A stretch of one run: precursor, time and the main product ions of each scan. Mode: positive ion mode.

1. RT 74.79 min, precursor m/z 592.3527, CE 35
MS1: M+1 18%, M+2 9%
190.9722 ; intensité 38
207.0198 ; intensité 29
218.9852 ; intensité 44
235.1330 ; intensité 31
251.0788 ; intensité 50
263.0455 ; intensité 27
278.8719 ; intensité 33
295.0424 ; intensité 27
322.9550 ; intensité 72
338.7866 ; intensité 19
350.9874 ; intensité 22
367.0300 ; intensité 37
394.8557 ; intensité 18
556.7723 ; intensité 100

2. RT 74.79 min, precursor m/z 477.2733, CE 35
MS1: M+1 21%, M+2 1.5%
262.0919 ; intensité 5
335.3340 ; intensité 11
336.2835 ; intensité 70
416.2900 ; intensité 6
460.1289 ; intensité 100

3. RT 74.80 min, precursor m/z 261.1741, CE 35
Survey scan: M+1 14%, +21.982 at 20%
144.9873 ; intensité 100
162.9654 ; intensité 62
243.1203 ; intensité 40

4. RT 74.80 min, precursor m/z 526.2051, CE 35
236.1742 ; intensité 16
281.1633 ; intensité 18
330.9982 ; intensité 23
340.0649 ; intensité 29
412.1957 ; intensité 26
414.3854 ; intensité 19
452.3384 ; intensité 29
467.2083 ; intensité 19
468.2355 ; intensité 53
480.4153 ; intensité 16
484.6824 ; intensité 26
491.1728 ; intensité 22
508.2720 ; intensité 100
509.1182 ; intensité 54

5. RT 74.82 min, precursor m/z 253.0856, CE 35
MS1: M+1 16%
129.0117 ; intensité 13
150.9318 ; intensité 100
152.0602 ; intensité 6
197.1529 ; intensité 5
225.1400 ; intensité 13
235.1182 ; intensité 7
238.1177 ; intensité 15
253.0832 ; intensité 63

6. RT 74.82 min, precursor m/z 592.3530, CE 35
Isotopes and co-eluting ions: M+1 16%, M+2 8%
191.0985 ; intensité 35
220.0431 ; intensité 32
234.8808 ; intensité 40
251.0490 ; intensité 29
252.0864 ; intensité 34
278.9532 ; intensité 24
279.8406 ; intensité 23
307.8638 ; intensité 22
323.0694 ; intensité 41
324.0089 ; intensité 51
366.8126 ; intensité 25
557.2197 ; intensité 44
558.0762 ; intensité 100
575.2484 ; intensité 23

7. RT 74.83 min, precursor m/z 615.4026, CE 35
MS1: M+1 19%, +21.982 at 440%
181.0763 ; intensité 4
221.0099 ; intensité 13
287.2501 ; intensité 8
299.2599 ; intensité 6
377.3077 ; intensité 5
389.2283 ; intensité 5
465.4034 ; intensité 5
505.4180 ; intensité 17
509.3708 ; intensité 12
523.3920 ; intensité 100
541.4101 ; intensité 5
557.3965 ; intensité 13
579.3729 ; intensité 8
597.4559 ; intensité 74

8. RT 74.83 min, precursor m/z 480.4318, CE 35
179.2228 ; intensité 11
227.1599 ; intensité 12
338.3081 ; intensité 29
348.9215 ; intensité 12
374.8351 ; intensité 15
388.1843 ; intensité 17
406.3172 ; intensité 10
418.3463 ; intensité 11
420.4553 ; intensité 10
421.3846 ; intensité 10
423.1267 ; intensité 35
430.0493 ; intensité 12
462.1757 ; intensité 100
463.0092 ; intensité 26

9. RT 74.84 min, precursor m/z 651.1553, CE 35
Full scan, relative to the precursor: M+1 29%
271.0442 ; intensité 81
272.1490 ; intensité 100
434.1235 ; intensité 6
519.0638 ; intensité 15
520.1888 ; intensité 94
566.1154 ; intensité 7

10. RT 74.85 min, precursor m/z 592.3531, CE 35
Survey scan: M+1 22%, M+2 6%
190.9665 ; intensité 50
208.0317 ; intensité 32
234.9559 ; intensité 70
235.9795 ; intensité 27
251.1050 ; intensité 35
252.0976 ; intensité 48
263.0655 ; intensité 29
264.0633 ; intensité 29
278.8942 ; intensité 31
323.0691 ; intensité 90
324.1445 ; intensité 56
367.9802 ; intensité 32
557.2767 ; intensité 52
558.0784 ; intensité 100

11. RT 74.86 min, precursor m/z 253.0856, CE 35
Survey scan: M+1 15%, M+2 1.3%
128.9813 ; intensité 14
129.9811 ; intensité 7
150.9038 ; intensité 100
151.9427 ; intensité 59
167.0083 ; intensité 6
196.9634 ; intensité 4
198.0492 ; intensité 6
208.1152 ; intensité 4
225.1535 ; intensité 7
226.1535 ; intensité 7
236.0377 ; intensité 8
238.1088 ; intensité 11
238.9686 ; intensité 16

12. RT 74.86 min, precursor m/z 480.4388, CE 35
307.0492 ; intensité 11
319.1916 ; intensité 8
337.3735 ; intensité 11
338.2707 ; intensité 21
377.6924 ; intensité 8
383.6604 ; intensité 21
385.1859 ; intensité 8
418.2711 ; intensité 21
422.5002 ; intensité 9
423.1799 ; intensité 20
437.1602 ; intensité 8
448.4027 ; intensité 11
462.3337 ; intensité 100
463.2917 ; intensité 15

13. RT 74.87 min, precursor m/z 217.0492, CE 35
173.0370 ; intensité 15
188.9677 ; intensité 5
199.0514 ; intensité 10
202.0829 ; intensité 100

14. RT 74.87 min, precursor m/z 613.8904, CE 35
197.1706 ; intensité 27
295.3269 ; intensité 23
335.1424 ; intensité 27
341.3634 ; intensité 33
378.6582 ; intensité 21
409.2964 ; intensité 21
419.1500 ; intensité 20
421.3103 ; intensité 20
425.1669 ; intensité 100
479.0491 ; intensité 25
493.3234 ; intensité 19
525.1613 ; intensité 40
538.9937 ; intensité 21
595.4411 ; intensité 62

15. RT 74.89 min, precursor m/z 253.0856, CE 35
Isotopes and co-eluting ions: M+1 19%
103.0253 ; intensité 4
128.9578 ; intensité 15
129.9379 ; intensité 8
150.9673 ; intensité 100
152.0278 ; intensité 61
180.1975 ; intensité 4
197.1378 ; intensité 6
198.0929 ; intensité 8
225.2137 ; intensité 6
226.1705 ; intensité 8
235.0970 ; intensité 4
236.1792 ; intensité 9
238.0767 ; intensité 12
239.0990 ; intensité 25

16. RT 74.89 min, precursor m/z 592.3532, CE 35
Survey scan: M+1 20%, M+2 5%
193.0803 ; intensité 18
221.1653 ; intensité 28
234.9111 ; intensité 28
251.1215 ; intensité 20
252.2288 ; intensité 19
253.0221 ; intensité 29
264.9948 ; intensité 38
322.9205 ; intensité 33
325.0495 ; intensité 25
366.7892 ; intensité 24
369.2123 ; intensité 18
414.8303 ; intensité 30
558.2863 ; intensité 21
559.0027 ; intensité 100

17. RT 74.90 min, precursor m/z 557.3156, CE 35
237.1125 ; intensité 27
351.3146 ; intensité 37
357.3566 ; intensité 29
369.3132 ; intensité 42
385.8780 ; intensité 39
391.3669 ; intensité 34
392.3403 ; intensité 37
427.1725 ; intensité 49
483.3547 ; intensité 100
485.0594 ; intensité 48
511.5208 ; intensité 75
538.4067 ; intensité 62
539.1746 ; intensité 63
540.0885 ; intensité 52

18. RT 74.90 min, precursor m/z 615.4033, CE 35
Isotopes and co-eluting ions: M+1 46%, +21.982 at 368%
210.9698 ; intensité 9
221.2219 ; intensité 11
253.0736 ; intensité 6
289.0345 ; intensité 8
359.2454 ; intensité 8
363.1837 ; intensité 7
425.2618 ; intensité 11
509.3773 ; intensité 20
523.2598 ; intensité 92
541.3345 ; intensité 11
557.4103 ; intensité 9
579.2614 ; intensité 17
597.4595 ; intensité 100
606.3967 ; intensité 7

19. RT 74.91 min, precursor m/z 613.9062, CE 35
267.2834 ; intensité 45
286.2038 ; intensité 54
295.0636 ; intensité 38
361.2426 ; intensité 46
365.2141 ; intensité 33
441.0635 ; intensité 47
523.2557 ; intensité 41
539.2592 ; intensité 43
553.3945 ; intensité 34
556.6125 ; intensité 43
567.1492 ; intensité 32
567.9086 ; intensité 67
577.7310 ; intensité 56
595.4291 ; intensité 100

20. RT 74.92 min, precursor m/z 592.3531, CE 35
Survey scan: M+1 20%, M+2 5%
221.0762 ; intensité 20
234.9223 ; intensité 35
235.9047 ; intensité 24
237.0278 ; intensité 26
253.0016 ; intensité 46
265.0192 ; intensité 30
278.9749 ; intensité 20
296.9024 ; intensité 21
323.1328 ; intensité 28
324.2026 ; intensité 38
325.1400 ; intensité 22
366.9594 ; intensité 25
558.2588 ; intensité 45
558.8979 ; intensité 100

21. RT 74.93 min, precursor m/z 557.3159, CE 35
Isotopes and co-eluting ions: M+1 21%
201.1834 ; intensité 22
283.1709 ; intensité 22
377.0222 ; intensité 31
393.2048 ; intensité 25
409.4807 ; intensité 35
425.1343 ; intensité 34
427.1309 ; intensité 38
439.3038 ; intensité 29
469.1339 ; intensité 22
483.2744 ; intensité 26
485.4532 ; intensité 46
486.2634 ; intensité 33
499.2156 ; intensité 23
539.3168 ; intensité 100

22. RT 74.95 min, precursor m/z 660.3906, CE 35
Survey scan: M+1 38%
353.3281 ; intensité 5
390.8370 ; intensité 4
445.2743 ; intensité 18
463.3115 ; intensité 100
607.4577 ; intensité 92
614.0063 ; intensité 5
624.8379 ; intensité 10

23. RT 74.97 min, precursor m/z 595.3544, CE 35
237.0361 ; intensité 27
252.9729 ; intensité 29
253.9517 ; intensité 20
265.1781 ; intensité 22
298.2277 ; intensité 23
301.0854 ; intensité 100
323.2292 ; intensité 23
323.9396 ; intensité 52
324.8827 ; intensité 26
367.0602 ; intensité 23
463.0175 ; intensité 34
535.3270 ; intensité 23
549.1392 ; intensité 20
559.8506 ; intensité 99

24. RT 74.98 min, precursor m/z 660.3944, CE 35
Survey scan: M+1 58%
445.2900 ; intensité 13
463.2574 ; intensité 82
607.4249 ; intensité 100
642.4308 ; intensité 6
643.2302 ; intensité 6

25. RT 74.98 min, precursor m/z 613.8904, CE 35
285.1831 ; intensité 50
335.0253 ; intensité 51
353.1326 ; intensité 73
365.3005 ; intensité 86
411.1541 ; intensité 84
425.3055 ; intensité 67
511.8902 ; intensité 100
524.7819 ; intensité 78
539.4669 ; intensité 86
551.3588 ; intensité 71
553.8106 ; intensité 54
578.4658 ; intensité 54
595.6015 ; intensité 83
596.3795 ; intensité 71

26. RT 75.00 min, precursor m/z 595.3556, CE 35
190.9357 ; intensité 37
236.9745 ; intensité 42
252.9373 ; intensité 49
280.1308 ; intensité 56
301.0717 ; intensité 88
322.7917 ; intensité 39
325.0748 ; intensité 40
326.0872 ; intensité 38
368.3017 ; intensité 41
463.0438 ; intensité 51
535.2953 ; intensité 38
559.2033 ; intensité 69
560.0488 ; intensité 100
577.1108 ; intensité 53

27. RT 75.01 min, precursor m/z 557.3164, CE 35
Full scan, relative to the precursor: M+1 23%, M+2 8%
276.9525 ; intensité 88
289.2618 ; intensité 60
325.2244 ; intensité 45
350.9482 ; intensité 51
368.2585 ; intensité 68
372.4265 ; intensité 76
388.2806 ; intensité 48
426.0267 ; intensité 72
471.3318 ; intensité 48
482.7225 ; intensité 42
496.4717 ; intensité 45
499.1224 ; intensité 66
522.8659 ; intensité 82
540.2774 ; intensité 100

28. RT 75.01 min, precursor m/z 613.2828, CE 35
255.1131 ; intensité 63
373.2338 ; intensité 47
405.3760 ; intensité 56
466.3681 ; intensité 46
493.1046 ; intensité 41
515.2134 ; intensité 60
523.1987 ; intensité 85
539.4613 ; intensité 65
551.1128 ; intensité 37
553.3700 ; intensité 43
555.3124 ; intensité 98
576.9265 ; intensité 51
581.3491 ; intensité 44
595.0670 ; intensité 100

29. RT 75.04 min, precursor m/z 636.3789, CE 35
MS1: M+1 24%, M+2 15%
191.0318 ; intensité 36
206.9796 ; intensité 73
219.0320 ; intensité 37
235.0130 ; intensité 97
251.1118 ; intensité 90
263.0854 ; intensité 37
278.8795 ; intensité 24
294.9100 ; intensité 26
322.9420 ; intensité 80
350.9080 ; intensité 28
367.0765 ; intensité 66
411.1902 ; intensité 47
600.8685 ; intensité 100
618.1888 ; intensité 31

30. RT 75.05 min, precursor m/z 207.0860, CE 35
68.9324 ; intensité 6
88.9556 ; intensité 12
111.0022 ; intensité 8
129.0217 ; intensité 22
132.9343 ; intensité 31
145.0812 ; intensité 22
146.9425 ; intensité 21
151.1057 ; intensité 77
161.0318 ; intensité 5
165.0087 ; intensité 6
175.9763 ; intensité 7
177.1140 ; intensité 9
179.0653 ; intensité 10
189.0699 ; intensité 100

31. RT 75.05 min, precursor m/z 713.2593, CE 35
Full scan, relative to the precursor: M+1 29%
301.1556 ; intensité 19
323.2862 ; intensité 37
346.1392 ; intensité 20
499.3925 ; intensité 20
523.5910 ; intensité 17
565.7533 ; intensité 22
579.1421 ; intensité 22
600.7103 ; intensité 52
601.7509 ; intensité 17
671.3605 ; intensité 24
677.5897 ; intensité 24
680.7178 ; intensité 17
694.7692 ; intensité 100
696.3613 ; intensité 17

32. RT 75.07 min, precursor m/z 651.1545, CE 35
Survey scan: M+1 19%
271.0244 ; intensité 100
433.0625 ; intensité 4
474.9755 ; intensité 5
519.0520 ; intensité 66
565.0657 ; intensité 8

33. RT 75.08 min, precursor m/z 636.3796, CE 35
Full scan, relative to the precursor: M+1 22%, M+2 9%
190.9381 ; intensité 43
206.9456 ; intensité 27
218.9646 ; intensité 45
235.0336 ; intensité 69
250.9841 ; intensité 62
262.9808 ; intensité 61
278.9268 ; intensité 28
322.9511 ; intensité 62
338.9662 ; intensité 15
367.0661 ; intensité 88
380.3046 ; intensité 18
600.5135 ; intensité 100
604.4426 ; intensité 17
618.4084 ; intensité 46

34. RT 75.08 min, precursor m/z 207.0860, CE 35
68.9124 ; intensité 5
88.9695 ; intensité 16
111.0517 ; intensité 6
128.8735 ; intensité 29
133.0407 ; intensité 36
145.0598 ; intensité 27
146.8383 ; intensité 20
149.0231 ; intensité 5
150.9436 ; intensité 83
176.1149 ; intensité 10
177.1085 ; intensité 8
179.0744 ; intensité 11
189.0374 ; intensité 100
191.9151 ; intensité 7

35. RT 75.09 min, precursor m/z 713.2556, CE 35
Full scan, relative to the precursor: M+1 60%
269.1862 ; intensité 14
282.9807 ; intensité 18
307.1770 ; intensité 17
325.3672 ; intensité 26
333.0386 ; intensité 16
363.0594 ; intensité 13
407.1551 ; intensité 17
495.2838 ; intensité 14
554.4619 ; intensité 13
600.5577 ; intensité 64
601.3917 ; intensité 21
667.4065 ; intensité 19
694.9359 ; intensité 100
695.7772 ; intensité 23

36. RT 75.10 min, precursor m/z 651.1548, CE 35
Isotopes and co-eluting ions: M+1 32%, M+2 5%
271.0573 ; intensité 100
433.1027 ; intensité 4
519.1793 ; intensité 63
565.0032 ; intensité 6

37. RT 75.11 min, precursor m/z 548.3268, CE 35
191.0502 ; intensité 19
206.9873 ; intensité 34
219.0198 ; intensité 13
235.0213 ; intensité 23
251.0290 ; intensité 35
263.1156 ; intensité 16
278.9786 ; intensité 22
295.0034 ; intensité 22
322.9748 ; intensité 48
368.9354 ; intensité 9
412.7685 ; intensité 11
512.2582 ; intensité 33
512.9278 ; intensité 100
530.4328 ; intensité 10

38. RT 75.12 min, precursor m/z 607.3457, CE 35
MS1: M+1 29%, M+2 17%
267.1002 ; intensité 10
269.2437 ; intensité 6
271.1205 ; intensité 100
303.2991 ; intensité 6
321.1921 ; intensité 6
339.2573 ; intensité 15
377.2361 ; intensité 7
395.2824 ; intensité 27
463.2996 ; intensité 13
475.1649 ; intensité 61
479.4113 ; intensité 8
533.4011 ; intensité 6
571.3318 ; intensité 8
589.1998 ; intensité 25

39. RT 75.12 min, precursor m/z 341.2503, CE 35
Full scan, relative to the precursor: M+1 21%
121.0339 ; intensité 5
305.2355 ; intensité 4
323.2182 ; intensité 100

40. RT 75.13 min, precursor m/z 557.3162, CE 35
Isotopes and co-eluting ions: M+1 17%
218.8287 ; intensité 12
264.2610 ; intensité 14
338.6531 ; intensité 14
365.2317 ; intensité 16
366.2547 ; intensité 12
382.3299 ; intensité 12
409.3776 ; intensité 16
441.2251 ; intensité 12
505.1507 ; intensité 24
512.3942 ; intensité 10
522.7458 ; intensité 14
535.0307 ; intensité 26
540.4713 ; intensité 100
541.4882 ; intensité 22

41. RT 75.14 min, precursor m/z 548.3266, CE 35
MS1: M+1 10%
191.0971 ; intensité 11
206.9715 ; intensité 25
219.1054 ; intensité 18
234.8897 ; intensité 24
251.0762 ; intensité 45
263.0884 ; intensité 14
279.0654 ; intensité 18
294.9209 ; intensité 24
323.0547 ; intensité 41
350.9059 ; intensité 14
382.7256 ; intensité 8
470.6937 ; intensité 9
512.2565 ; intensité 27
513.0635 ; intensité 100

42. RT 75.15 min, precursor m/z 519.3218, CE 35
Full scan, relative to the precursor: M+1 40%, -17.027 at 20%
184.9967 ; intensité 100
271.0386 ; intensité 60
433.2086 ; intensité 18
501.2975 ; intensité 67

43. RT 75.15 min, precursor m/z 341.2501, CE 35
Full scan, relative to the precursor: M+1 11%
247.2627 ; intensité 4
305.2441 ; intensité 5
323.2709 ; intensité 100

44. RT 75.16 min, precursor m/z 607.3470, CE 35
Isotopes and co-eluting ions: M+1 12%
267.0971 ; intensité 9
269.2459 ; intensité 12
271.0523 ; intensité 100
321.3068 ; intensité 9
339.3923 ; intensité 13
377.2065 ; intensité 10
395.2505 ; intensité 42
403.1053 ; intensité 9
463.4043 ; intensité 20
475.0756 ; intensité 51
515.3896 ; intensité 9
533.4667 ; intensité 7
571.4365 ; intensité 22
589.3770 ; intensité 41

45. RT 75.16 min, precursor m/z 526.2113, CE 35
217.2035 ; intensité 31
271.2778 ; intensité 28
298.1675 ; intensité 27
337.3141 ; intensité 26
382.3393 ; intensité 51
410.1378 ; intensité 31
465.0454 ; intensité 41
466.4280 ; intensité 26
479.6953 ; intensité 94
490.3824 ; intensité 36
494.2960 ; intensité 29
507.4521 ; intensité 62
508.1591 ; intensité 100
508.8368 ; intensité 62

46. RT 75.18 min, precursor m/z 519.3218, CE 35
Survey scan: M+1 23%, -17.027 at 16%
185.0893 ; intensité 100
270.9886 ; intensité 41
433.1034 ; intensité 10
501.3702 ; intensité 75

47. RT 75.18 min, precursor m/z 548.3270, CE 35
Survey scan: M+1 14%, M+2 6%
191.0554 ; intensité 12
207.0253 ; intensité 29
219.0908 ; intensité 13
235.0014 ; intensité 19
251.0214 ; intensité 39
252.1317 ; intensité 17
278.9705 ; intensité 20
294.8966 ; intensité 16
301.0555 ; intensité 13
322.9095 ; intensité 42
350.7396 ; intensité 14
512.3707 ; intensité 30
513.1660 ; intensité 100
514.0546 ; intensité 43

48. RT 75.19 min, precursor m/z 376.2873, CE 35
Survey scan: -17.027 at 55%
122.8827 ; intensité 24
149.1945 ; intensité 34
169.1557 ; intensité 19
202.9124 ; intensité 34
208.1196 ; intensité 21
209.0917 ; intensité 43
280.2137 ; intensité 23
291.9944 ; intensité 18
317.2819 ; intensité 100
340.0583 ; intensité 25
341.3973 ; intensité 50
348.0905 ; intensité 45
358.1856 ; intensité 76
359.2876 ; intensité 56

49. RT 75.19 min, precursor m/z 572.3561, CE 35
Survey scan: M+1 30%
205.1122 ; intensité 40
253.2156 ; intensité 24
263.3132 ; intensité 35
270.8098 ; intensité 34
309.1090 ; intensité 53
340.3514 ; intensité 45
370.4187 ; intensité 23
374.3871 ; intensité 25
376.2802 ; intensité 44
398.0358 ; intensité 22
491.1120 ; intensité 29
522.4493 ; intensité 37
523.4267 ; intensité 23
554.1456 ; intensité 100

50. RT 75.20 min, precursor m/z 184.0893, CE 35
124.0509 ; intensité 9
130.0017 ; intensité 7
138.1162 ; intensité 5
139.9236 ; intensité 4
142.0177 ; intensité 5
142.9797 ; intensité 13
147.9416 ; intensité 57
166.0803 ; intensité 100
169.1477 ; intensité 5

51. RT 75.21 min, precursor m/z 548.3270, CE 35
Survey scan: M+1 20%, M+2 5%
190.9943 ; intensité 11
206.9893 ; intensité 20
218.9873 ; intensité 12
234.9277 ; intensité 20
251.0339 ; intensité 40
263.0263 ; intensité 15
279.0344 ; intensité 15
294.8982 ; intensité 15
322.9421 ; intensité 39
323.9653 ; intensité 9
350.8522 ; intensité 16
512.2368 ; intensité 24
512.9550 ; intensité 100
513.9863 ; intensité 33

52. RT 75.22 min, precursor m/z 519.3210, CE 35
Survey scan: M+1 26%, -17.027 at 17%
184.9839 ; intensité 100
186.0788 ; intensité 17
270.9986 ; intensité 13
272.0822 ; intensité 25
434.0498 ; intensité 8
502.3578 ; intensité 93

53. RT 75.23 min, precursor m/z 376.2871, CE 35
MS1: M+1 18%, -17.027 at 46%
118.9225 ; intensité 26
133.1728 ; intensité 18
137.1676 ; intensité 19
169.0116 ; intensité 26
197.1936 ; intensité 13
220.8618 ; intensité 13
299.1141 ; intensité 17
311.2394 ; intensité 13
317.0818 ; intensité 59
321.1383 ; intensité 18
332.9109 ; intensité 37
345.0732 ; intensité 13
358.2837 ; intensité 100
359.1519 ; intensité 75

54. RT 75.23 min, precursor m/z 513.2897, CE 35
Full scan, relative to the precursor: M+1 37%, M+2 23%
201.0916 ; intensité 21
213.0761 ; intensité 26
281.1830 ; intensité 26
285.2330 ; intensité 21
308.9583 ; intensité 64
325.1860 ; intensité 28
327.2632 ; intensité 26
395.0161 ; intensité 23
430.3122 ; intensité 25
439.3222 ; intensité 43
453.2047 ; intensité 39
455.5262 ; intensité 23
485.2047 ; intensité 31
495.1838 ; intensité 100

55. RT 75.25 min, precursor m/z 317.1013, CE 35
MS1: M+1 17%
231.0461 ; intensité 9
232.2218 ; intensité 10
233.0235 ; intensité 100

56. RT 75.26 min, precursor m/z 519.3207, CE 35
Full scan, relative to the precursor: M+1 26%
184.9788 ; intensité 100
186.0734 ; intensité 27
271.0956 ; intensité 6
272.1334 ; intensité 12
502.4095 ; intensité 87

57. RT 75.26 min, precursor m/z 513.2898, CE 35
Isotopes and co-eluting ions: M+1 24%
209.1852 ; intensité 16
267.2463 ; intensité 19
309.0651 ; intensité 15
338.9359 ; intensité 23
351.3031 ; intensité 20
353.4252 ; intensité 19
367.3076 ; intensité 17
379.2578 ; intensité 19
381.1749 ; intensité 16
383.0450 ; intensité 24
425.3961 ; intensité 47
430.4969 ; intensité 16
453.7594 ; intensité 18
495.4079 ; intensité 100

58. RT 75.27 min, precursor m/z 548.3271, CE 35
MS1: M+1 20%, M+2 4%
209.1020 ; intensité 17
234.9036 ; intensité 18
251.0767 ; intensité 14
252.0326 ; intensité 16
253.0790 ; intensité 37
265.0014 ; intensité 15
296.9258 ; intensité 14
322.9043 ; intensité 34
323.9965 ; intensité 17
325.0271 ; intensité 13
352.8260 ; intensité 12
512.9962 ; intensité 14
513.9280 ; intensité 55
514.9678 ; intensité 100

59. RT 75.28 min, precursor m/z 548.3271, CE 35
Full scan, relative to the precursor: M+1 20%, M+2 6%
220.0580 ; intensité 11
235.0784 ; intensité 16
250.9925 ; intensité 19
252.0895 ; intensité 22
253.0995 ; intensité 23
265.1239 ; intensité 12
278.8350 ; intensité 16
280.0082 ; intensité 11
322.9243 ; intensité 28
324.0549 ; intensité 23
325.0651 ; intensité 16
513.3499 ; intensité 26
513.9750 ; intensité 66
514.8157 ; intensité 100

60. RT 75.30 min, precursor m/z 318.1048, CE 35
230.9865 ; intensité 8
232.0225 ; intensité 16
233.0761 ; intensité 98
234.0312 ; intensité 100

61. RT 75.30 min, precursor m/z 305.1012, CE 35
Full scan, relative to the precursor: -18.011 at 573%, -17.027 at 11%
202.9878 ; intensité 100

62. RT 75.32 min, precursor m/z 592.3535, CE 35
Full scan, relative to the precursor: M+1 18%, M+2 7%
191.0455 ; intensité 31
206.9823 ; intensité 22
219.0387 ; intensité 32
234.9480 ; intensité 44
251.0801 ; intensité 49
263.0108 ; intensité 32
279.0226 ; intensité 23
294.8878 ; intensité 21
322.8835 ; intensité 75
350.9232 ; intensité 14
366.9895 ; intensité 37
412.8860 ; intensité 19
556.2411 ; intensité 23
556.9472 ; intensité 100

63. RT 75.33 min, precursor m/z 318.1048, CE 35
230.9509 ; intensité 9
232.1760 ; intensité 22
233.0461 ; intensité 100
234.0288 ; intensité 87

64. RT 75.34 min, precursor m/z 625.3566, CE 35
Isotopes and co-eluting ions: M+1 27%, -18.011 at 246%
211.0214 ; intensité 24
267.0778 ; intensité 25
287.0252 ; intensité 57
309.2799 ; intensité 34
339.1646 ; intensité 28
365.2181 ; intensité 23
381.1393 ; intensité 31
437.2640 ; intensité 61
445.0922 ; intensité 24
551.3847 ; intensité 37
565.2393 ; intensité 31
579.0280 ; intensité 35
597.1141 ; intensité 31
607.2371 ; intensité 100

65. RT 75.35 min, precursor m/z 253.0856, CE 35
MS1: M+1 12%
129.0049 ; intensité 11
150.9915 ; intensité 100
197.1173 ; intensité 9
224.9895 ; intensité 14
235.1109 ; intensité 19
238.1234 ; intensité 16

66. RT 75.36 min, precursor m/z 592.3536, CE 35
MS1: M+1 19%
191.0533 ; intensité 36
207.0927 ; intensité 31
218.9770 ; intensité 29
234.9385 ; intensité 50
251.0234 ; intensité 48
263.0421 ; intensité 32
279.1241 ; intensité 16
294.9399 ; intensité 27
306.9160 ; intensité 14
323.0673 ; intensité 72
339.0066 ; intensité 17
366.9216 ; intensité 30
449.3716 ; intensité 16
556.8731 ; intensité 100

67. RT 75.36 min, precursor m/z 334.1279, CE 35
131.0707 ; intensité 13
134.0535 ; intensité 11
175.9432 ; intensité 12
269.8318 ; intensité 11
288.0760 ; intensité 18
292.1393 ; intensité 13
298.0714 ; intensité 23
299.0195 ; intensité 13
314.1350 ; intensité 39
316.2036 ; intensité 100
317.0304 ; intensité 52
318.7532 ; intensité 18
322.6564 ; intensité 10
324.7239 ; intensité 23

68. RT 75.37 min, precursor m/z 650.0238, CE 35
271.0407 ; intensité 69
334.4006 ; intensité 38
341.0353 ; intensité 24
403.0479 ; intensité 21
477.3706 ; intensité 16
487.5751 ; intensité 17
489.3613 ; intensité 27
497.3936 ; intensité 22
533.4056 ; intensité 16
589.4388 ; intensité 61
604.0489 ; intensité 48
618.0593 ; intensité 18
631.3312 ; intensité 100
632.2822 ; intensité 28

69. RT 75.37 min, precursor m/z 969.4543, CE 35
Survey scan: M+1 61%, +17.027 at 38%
789.3672 ; intensité 30
807.3967 ; intensité 100
849.4418 ; intensité 5
951.3791 ; intensité 21

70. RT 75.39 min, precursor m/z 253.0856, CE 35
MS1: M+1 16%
129.0571 ; intensité 8
151.0189 ; intensité 100
197.1581 ; intensité 4
225.1563 ; intensité 15
235.0691 ; intensité 14
238.1727 ; intensité 19

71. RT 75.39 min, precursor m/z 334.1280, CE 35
123.1098 ; intensité 10
227.0642 ; intensité 17
258.2885 ; intensité 19
280.2900 ; intensité 11
288.2248 ; intensité 17
290.2903 ; intensité 19
292.2754 ; intensité 9
298.1373 ; intensité 20
299.1076 ; intensité 14
312.9226 ; intensité 11
314.1227 ; intensité 100
316.2214 ; intensité 95
317.0576 ; intensité 34
325.1772 ; intensité 22

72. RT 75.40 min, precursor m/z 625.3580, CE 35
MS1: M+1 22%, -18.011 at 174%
301.0786 ; intensité 45
317.3862 ; intensité 35
321.1658 ; intensité 42
339.1772 ; intensité 31
377.2473 ; intensité 26
411.2469 ; intensité 46
437.2911 ; intensité 69
463.3710 ; intensité 42
495.6012 ; intensité 38
565.3968 ; intensité 33
593.1978 ; intensité 100
595.2228 ; intensité 31
606.7249 ; intensité 38
607.5108 ; intensité 82

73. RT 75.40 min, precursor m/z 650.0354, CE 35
253.9973 ; intensité 29
271.0991 ; intensité 100
329.0928 ; intensité 28
339.3729 ; intensité 28
427.3571 ; intensité 34
477.4927 ; intensité 47
501.3449 ; intensité 39
519.2365 ; intensité 30
532.3560 ; intensité 58
561.6620 ; intensité 71
571.5977 ; intensité 45
589.0108 ; intensité 42
631.1755 ; intensité 55
632.4760 ; intensité 38

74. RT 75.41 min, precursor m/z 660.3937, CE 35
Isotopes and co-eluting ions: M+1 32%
446.4033 ; intensité 15
463.3143 ; intensité 16
464.3333 ; intensité 81
608.2199 ; intensité 100
625.4844 ; intensité 5
643.1392 ; intensité 9

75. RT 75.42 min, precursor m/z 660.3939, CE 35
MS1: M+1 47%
446.3311 ; intensité 17
463.3345 ; intensité 17
464.2916 ; intensité 64
530.8290 ; intensité 4
608.3470 ; intensité 100
625.9926 ; intensité 5
643.4601 ; intensité 12

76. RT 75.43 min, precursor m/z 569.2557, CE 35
337.4103 ; intensité 14
361.3021 ; intensité 14
369.3219 ; intensité 14
397.1877 ; intensité 17
421.3019 ; intensité 17
426.5095 ; intensité 16
437.1302 ; intensité 16
464.4451 ; intensité 15
481.3071 ; intensité 18
492.7925 ; intensité 25
495.5400 ; intensité 18
509.3246 ; intensité 23
550.8114 ; intensité 20
551.4123 ; intensité 100

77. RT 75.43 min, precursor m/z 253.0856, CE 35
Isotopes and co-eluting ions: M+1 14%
128.9429 ; intensité 8
130.0501 ; intensité 4
151.0727 ; intensité 100
152.0473 ; intensité 81
153.1694 ; intensité 6
197.1481 ; intensité 6
198.0968 ; intensité 6
211.0850 ; intensité 5
221.0785 ; intensité 7
226.1657 ; intensité 6
236.1647 ; intensité 10
238.0993 ; intensité 6
239.2318 ; intensité 19
245.2336 ; intensité 4

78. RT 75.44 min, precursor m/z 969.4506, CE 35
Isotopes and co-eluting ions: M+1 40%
789.3377 ; intensité 32
807.4337 ; intensité 100
849.2922 ; intensité 7
951.5259 ; intensité 23

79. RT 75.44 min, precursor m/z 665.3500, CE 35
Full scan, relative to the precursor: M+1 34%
453.2522 ; intensité 100
454.2930 ; intensité 4

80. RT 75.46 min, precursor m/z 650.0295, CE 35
271.2316 ; intensité 49
272.1949 ; intensité 31
364.2455 ; intensité 24
366.1324 ; intensité 17
519.2798 ; intensité 19
558.5245 ; intensité 14
589.2632 ; intensité 35
591.4318 ; intensité 16
605.0191 ; intensité 16
613.6780 ; intensité 35
614.4653 ; intensité 26
615.3984 ; intensité 25
631.2907 ; intensité 100
632.3797 ; intensité 49

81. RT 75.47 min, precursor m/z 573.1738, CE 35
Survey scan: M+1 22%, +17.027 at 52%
202.8644 ; intensité 24
255.1748 ; intensité 31
287.1778 ; intensité 100
320.9328 ; intensité 25
367.1179 ; intensité 30
371.3118 ; intensité 28
381.2919 ; intensité 40
430.0865 ; intensité 64
484.4061 ; intensité 47
499.5170 ; intensité 49
536.8303 ; intensité 36
543.2957 ; intensité 39
555.0424 ; intensité 91
555.6680 ; intensité 27

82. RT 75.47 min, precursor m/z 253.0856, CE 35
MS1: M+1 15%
104.9945 ; intensité 4
128.9461 ; intensité 8
129.9942 ; intensité 10
150.9400 ; intensité 100
151.9445 ; intensité 95
209.9016 ; intensité 5
221.0877 ; intensité 19
222.9802 ; intensité 5
225.1026 ; intensité 6
226.1443 ; intensité 26
235.2788 ; intensité 5
236.2231 ; intensité 5
239.1569 ; intensité 42
244.8960 ; intensité 4

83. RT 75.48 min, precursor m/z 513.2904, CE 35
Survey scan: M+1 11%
263.3096 ; intensité 19
368.3013 ; intensité 23
371.1587 ; intensité 79
386.3605 ; intensité 28
412.0839 ; intensité 18
423.2335 ; intensité 18
425.8438 ; intensité 24
454.0928 ; intensité 38
456.4550 ; intensité 21
468.2797 ; intensité 46
473.2956 ; intensité 17
490.1420 ; intensité 36
496.3273 ; intensité 100
497.1720 ; intensité 26

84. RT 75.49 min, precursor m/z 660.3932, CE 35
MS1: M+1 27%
445.3544 ; intensité 20
463.3376 ; intensité 84
607.2932 ; intensité 100
625.0862 ; intensité 5

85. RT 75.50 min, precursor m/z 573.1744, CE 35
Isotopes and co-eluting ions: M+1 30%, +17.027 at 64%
203.0202 ; intensité 36
287.1289 ; intensité 100
311.3428 ; intensité 18
314.9373 ; intensité 20
369.3038 ; intensité 25
371.1249 ; intensité 20
385.0245 ; intensité 32
391.2963 ; intensité 20
443.1902 ; intensité 40
481.8229 ; intensité 17
489.2159 ; intensité 19
511.4159 ; intensité 19
554.4680 ; intensité 30
555.2955 ; intensité 54

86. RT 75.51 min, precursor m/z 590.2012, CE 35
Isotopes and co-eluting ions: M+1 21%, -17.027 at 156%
293.0053 ; intensité 28
303.1852 ; intensité 39
329.0273 ; intensité 27
375.0859 ; intensité 37
447.2496 ; intensité 88
497.5103 ; intensité 30
518.2185 ; intensité 38
531.2184 ; intensité 55
553.1152 ; intensité 41
557.2086 ; intensité 36
571.2641 ; intensité 98
572.3469 ; intensité 100
573.3638 ; intensité 28
581.0816 ; intensité 30

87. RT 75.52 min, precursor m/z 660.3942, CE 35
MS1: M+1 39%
445.2806 ; intensité 20
463.2983 ; intensité 91
607.3602 ; intensité 100

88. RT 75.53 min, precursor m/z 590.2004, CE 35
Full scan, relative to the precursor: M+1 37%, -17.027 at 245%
175.0538 ; intensité 29
215.2198 ; intensité 20
443.4104 ; intensité 24
447.2369 ; intensité 68
504.8163 ; intensité 39
528.4035 ; intensité 27
530.6110 ; intensité 25
541.1771 ; intensité 24
544.2233 ; intensité 65
555.2388 ; intensité 39
563.4000 ; intensité 19
567.1059 ; intensité 20
570.9439 ; intensité 22
572.2720 ; intensité 100

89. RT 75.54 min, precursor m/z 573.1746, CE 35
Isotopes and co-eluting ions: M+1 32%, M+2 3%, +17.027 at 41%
193.0168 ; intensité 24
203.0357 ; intensité 57
287.0462 ; intensité 100
288.1470 ; intensité 45
405.2440 ; intensité 31
427.3826 ; intensité 25
430.3360 ; intensité 52
443.4310 ; intensité 35
513.3112 ; intensité 26
540.5452 ; intensité 22
543.4490 ; intensité 38
555.3760 ; intensité 45
556.2939 ; intensité 25
564.8640 ; intensité 32

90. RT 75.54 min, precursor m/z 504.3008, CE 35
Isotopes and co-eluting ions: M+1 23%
147.1196 ; intensité 4
190.9633 ; intensité 5
207.0626 ; intensité 23
250.9597 ; intensité 34
263.0829 ; intensité 9
278.9877 ; intensité 8
294.9805 ; intensité 8
350.9073 ; intensité 8
397.2727 ; intensité 6
426.7057 ; intensité 13
468.3588 ; intensité 32
469.0453 ; intensité 100
486.0915 ; intensité 5

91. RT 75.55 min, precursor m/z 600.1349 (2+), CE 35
457.0590 ; intensité 100
515.3288 ; intensité 4

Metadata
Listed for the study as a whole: Petroselinum crispum, blank sample
Acquired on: LTQ-FT (Thermo Fisher Scientific)
Sample: cultivar: Paramount; organism: Petroselinum crispum; treatment: greenhouse grown, 15N labeled; tissue: shoot
Title: LC-MS analysis of parsley
